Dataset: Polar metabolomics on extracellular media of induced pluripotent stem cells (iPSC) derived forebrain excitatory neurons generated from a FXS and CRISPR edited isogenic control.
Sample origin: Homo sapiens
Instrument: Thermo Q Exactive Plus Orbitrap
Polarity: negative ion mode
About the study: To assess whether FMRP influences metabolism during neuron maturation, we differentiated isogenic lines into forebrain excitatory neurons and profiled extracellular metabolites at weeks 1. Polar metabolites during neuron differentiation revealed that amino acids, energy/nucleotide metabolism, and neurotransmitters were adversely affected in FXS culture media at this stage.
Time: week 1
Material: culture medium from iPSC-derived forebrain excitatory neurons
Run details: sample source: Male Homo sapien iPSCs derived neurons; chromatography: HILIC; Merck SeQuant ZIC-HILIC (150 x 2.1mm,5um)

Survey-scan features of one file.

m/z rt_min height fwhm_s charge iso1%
130.040 1.98 9.7e5 10 - -
227.201 1.98 4.4e5 11 1 14
248.080 1.98 2.7e5 10 2 25
236.096 1.98 8.6e5 7 1 11
374.245 2.00 1.1e6 9 - -
199.170 2.00 8.2e5 11 1 13
568.055 2.00 3.7e5 25 1 29
269.140 2.02 3.2e5 6 1 16
78.955 2.05 2.6e5 6 - -
552.113 2.05 3.2e5 17 - -
468.214 2.05 2.9e5 8 - -
78.957 2.07 6.5e5 7 - -
171.138 2.07 5.2e5 10 - -
468.448 2.07 4.3e5 3 - -
468.129 2.10 4.5e8 9 1 21
937.267 2.10 1.9e7 10 1 41
134.046 2.10 2.7e6 13 1 6
117.033 2.10 9.7e5 10 - -
174.980 2.10 8.9e5 10 - -
104.143 2.10 8.3e5 10 - -
467.812 2.10 4.4e5 10 - -
87.041 2.10 3.1e5 10 - -
420.068 2.10 3.9e5 14 - -
467.795 2.10 3.4e5 6 - -
132.056 2.12 2.8e6 11 - -
157.122 2.12 2.2e6 6 1 9
92.024 2.12 1.2e6 8 - -
81.044 2.12 8.0e5 13 - -
233.561 2.12 7.9e5 8 - -
94.003 2.12 3.7e5 6 - -
499.110 2.12 8.2e5 4 - -
500.118 2.12 5.6e5 4 - -
165.040 2.14 2.9e5 10 - -
87.044 2.19 1.7e6 17 1 6
143.107 2.21 1.2e7 9 1 9
234.113 2.26 7.8e5 7 1 10
242.176 2.31 5.2e6 7 1 14
200.129 2.33 2.9e5 7 - -
307.134 2.36 3.4e6 6 1 11
129.091 2.36 1.5e6 9 1 8
